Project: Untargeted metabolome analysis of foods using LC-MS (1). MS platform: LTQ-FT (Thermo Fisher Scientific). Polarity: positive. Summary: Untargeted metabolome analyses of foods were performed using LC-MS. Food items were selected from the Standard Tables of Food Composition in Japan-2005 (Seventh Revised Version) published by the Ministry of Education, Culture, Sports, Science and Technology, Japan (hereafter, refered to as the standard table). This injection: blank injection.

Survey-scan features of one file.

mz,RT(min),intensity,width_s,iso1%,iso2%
613.818,56.52,2.6e3,16,-,-
290.196,56.55,3.1e3,16,-,-
449.940,56.58,2.4e3,243,-,-
690.502,56.62,2.8e3,8,-,-
290.196,56.68,2.9e3,14,-,-
613.792,56.75,3.9e3,36,-,-
424.933,56.75,2.5e3,36,-,-
394.588,56.78,2.7e3,46,-,-
613.784,56.81,3.8e3,22,-,-
227.983,56.85,2.5e3,8,-,-
199.987,56.85,2.4e3,8,-,-
266.232,56.85,2.3e3,20,-,-
199.029,56.85,2.2e3,42,-,-
199.988,56.88,4.6e3,8,-,-
749.419,56.88,2.7e3,776,-,-
1110.407,56.88,2.6e3,26,-,-
690.495,56.95,3.4e3,16,-,-
613.775,56.95,3.4e3,16,-,-
789.150,57.02,3.0e3,20,-,-
424.936,57.02,2.3e3,18,-,-
1380.974,57.05,2.4e3,36,-,-
266.232,57.12,2.7e3,44,-,-
480.811,57.12,2.3e3,220,-,-
789.133,57.12,2.2e3,16,-,-
360.237,57.12,2.2e3,28,-,-
199.988,57.15,4.8e3,8,-,-
227.983,57.15,3.3e3,10,-,-
479.849,57.15,3.3e3,635,-,-
199.987,57.15,3.0e3,14,-,-
392.227,57.15,2.9e3,16,-,-
279.159,57.18,2.3e3,8,-,-
690.523,57.22,3.0e3,18,-,-
552.428,57.22,2.6e3,54,-,-
394.590,57.22,2.3e3,14,-,-
325.210,57.22,2.2e3,15,-,-
249.206,57.25,4.2e3,141,-,-
378.248,57.25,2.8e3,26,-,-
613.801,57.28,3.7e3,16,-,-
424.940,57.31,2.4e3,24,-,-
279.159,57.34,2.4e3,14,-,-
613.781,57.41,4.2e3,39,-,-
392.287,57.41,3.7e3,44,-,-
290.196,57.48,2.5e3,35,-,-
392.227,57.55,2.4e3,76,-,-
690.497,57.62,3.5e3,33,-,-
424.929,57.62,3.0e3,24,-,-
552.403,57.62,2.6e3,29,-,-
359.261,57.62,2.5e3,12,-,-
1221.989,57.69,2.1e3,6,-,-
789.136,57.72,2.5e3,35,-,-
392.287,57.79,2.7e3,16,-,-
690.523,57.82,3.6e3,42,-,-
613.771,57.89,2.4e3,18,-,-
198.185,57.95,2.7e3,98,-,-
266.232,57.99,3.2e3,14,-,-
535.838,58.02,5.1e3,8,-,-
199.987,58.02,3.7e3,8,-,-
564.716,58.02,2.9e3,1108,-,-
279.159,58.02,2.6e3,20,-,-
613.795,58.05,3.6e3,32,-,-
690.511,58.05,3.3e3,22,-,-
392.287,58.05,2.9e3,22,-,-
199.029,58.05,2.4e3,30,-,-
638.060,58.05,2.1e3,14,-,-
424.940,58.09,2.2e3,28,-,-
318.191,58.12,2.6e3,24,-,-
378.248,58.15,4.0e3,26,-,-
357.245,58.15,2.7e3,18,-,-
376.233,58.15,2.2e3,20,-,-
517.963,58.19,2.9e3,8,-,-
440.267,58.19,2.4e3,76,-,-
199.987,58.26,5.7e3,8,-,-
227.982,58.26,3.4e3,20,-,-
483.721,58.32,2.5e3,16,-,-
789.166,58.32,2.3e3,12,-,-
392.287,58.35,2.7e3,16,-,-
318.191,58.35,2.4e3,10,-,-
613.777,58.39,3.5e3,22,-,-
789.134,58.39,2.2e3,14,-,-
690.493,58.42,3.4e3,10,-,-
422.256,58.42,2.6e3,52,-,-
279.159,58.46,2.4e3,28,-,-
394.578,58.46,2.3e3,18,-,-
392.227,58.49,2.4e3,20,-,-
440.267,58.52,2.4e3,14,-,-
392.287,58.55,3.2e3,10,-,-
424.940,58.59,2.5e3,26,-,-
394.585,58.59,2.4e3,14,-,-
613.791,58.63,3.6e3,18,-,-
424.935,58.63,2.4e3,18,-,-
789.153,58.63,2.4e3,10,-,-
360.237,58.63,2.2e3,42,-,-
690.512,58.66,3.6e3,12,-,-
318.191,58.69,2.5e3,12,-,-
448.258,58.69,2.5e3,242,-,-
266.232,58.72,2.6e3,44,-,-
789.165,58.76,2.6e3,18,-,-
378.248,58.79,4.0e3,40,-,-
690.526,58.79,3.6e3,22,-,-
364.269,58.79,2.5e3,54,-,-
394.594,58.79,2.4e3,14,-,-
1381.001,58.79,2.4e3,10,-,-
565.605,58.79,2.3e3,289,-,-
518.710,58.79,2.3e3,90,-,-
479.848,58.86,2.5e3,14,-,-
198.185,58.89,3.1e3,100,-,-
422.256,58.89,2.8e3,65,-,-
249.206,58.93,3.1e3,14,-,-
563.243,58.93,2.3e3,55,-,-
318.191,58.96,2.7e3,23,-,-
394.597,58.96,2.5e3,16,-,-
424.952,58.96,2.2e3,18,-,-
408.277,58.96,2.1e3,41,-,-
369.209,59.02,2.3e3,6,-,-
450.786,59.05,2.2e3,231,-,-
613.825,59.09,3.5e3,19,-,-
690.551,59.09,3.4e3,13,-,-
440.267,59.09,3.4e3,35,-,-
343.266,59.09,2.1e3,23,-,-
378.248,59.12,4.3e3,29,-,-
479.850,59.12,2.3e3,17,-,-
424.974,59.12,2.2e3,13,-,-
789.198,59.15,2.6e3,13,-,-
396.259,59.15,2.5e3,39,-,-
392.227,59.15,2.2e3,29,-,-
1381.061,59.18,2.8e3,15,-,-
392.287,59.21,2.9e3,16,-,-
613.835,59.27,3.0e3,17,-,-
690.541,59.34,3.9e3,16,-,-
394.597,59.34,2.6e3,10,-,-
290.196,59.34,2.4e3,14,-,-
396.258,59.34,2.3e3,14,-,-
325.210,59.34,2.2e3,12,-,-
404.246,59.38,2.7e3,30,-,-
613.798,59.45,3.4e3,28,-,-
360.238,59.45,2.7e3,45,-,-
364.269,59.45,2.6e3,18,-,-
249.206,59.48,3.8e3,112,-,-
440.267,59.48,2.6e3,16,-,-
392.227,59.54,2.6e3,22,-,-
448.538,59.54,2.2e3,210,-,-
325.210,59.61,2.8e3,28,-,-
396.259,59.61,2.3e3,14,-,-
360.237,59.64,2.5e3,20,-,-
392.227,59.64,2.4e3,12,-,-
394.594,59.64,2.4e3,20,-,-
378.248,59.68,4.3e3,16,-,-
690.537,59.68,3.7e3,24,-,-
613.808,59.68,3.2e3,40,-,-
392.287,59.72,3.0e3,18,-,-
279.159,59.72,2.6e3,12,-,-
690.522,59.75,3.5e3,36,-,-
789.169,59.75,2.3e3,28,-,-
392.227,59.79,2.7e3,38,-,-
392.287,59.82,3.3e3,66,-,-
789.184,59.82,2.5e3,44,-,-
396.259,59.88,2.2e3,41,-,-
360.237,59.92,2.6e3,24,-,-
422.256,59.95,2.6e3,18,-,-
279.159,59.95,2.5e3,42,-,-
266.232,60.05,3.2e3,18,-,-
394.587,60.05,2.6e3,22,-,-
325.210,60.05,2.4e3,12,-,-
690.515,60.08,3.5e3,12,-,-
789.155,60.08,2.5e3,14,-,-
1110.323,60.12,2.7e3,12,-,-
378.248,60.15,5.4e3,32,-,-
364.269,60.15,2.4e3,28,-,-
448.258,60.15,2.2e3,64,-,-
341.250,60.15,2.2e3,8,-,-
440.267,60.22,3.6e3,39,-,-
373.239,60.22,2.2e3,36,-,-
690.539,60.29,4.1e3,19,-,-
613.817,60.29,3.4e3,25,-,-
424.953,60.29,2.3e3,14,-,-
364.269,60.32,2.4e3,16,-,-
394.598,60.32,2.1e3,14,-,-
613.832,60.39,4.0e3,18,-,-
690.558,60.39,3.3e3,38,-,-
396.259,60.43,3.2e3,16,-,-
440.267,60.43,2.7e3,12,-,-
690.574,60.46,3.9e3,20,-,-
552.462,60.46,3.2e3,10,-,-
424.971,60.46,2.7e3,10,-,-
343.266,60.49,2.4e3,32,-,-
266.232,60.52,2.7e3,47,-,-
440.267,60.62,3.0e3,16,-,-
422.256,60.65,3.5e3,20,-,-
479.849,60.65,2.3e3,20,-,-
306.191,60.68,3.0e3,38,-,-
392.227,60.72,3.3e3,18,-,-
360.238,60.72,3.3e3,48,-,-
279.159,60.72,3.0e3,18,-,-
357.245,60.75,2.8e3,32,-,-
1110.228,60.75,2.4e3,14,-,-
249.206,60.82,2.9e3,35,-,-
552.451,60.82,2.9e3,49,-,-
360.238,60.85,3.0e3,21,-,-
957.121,60.85,2.7e3,668,-,-
789.198,60.85,2.5e3,22,-,-
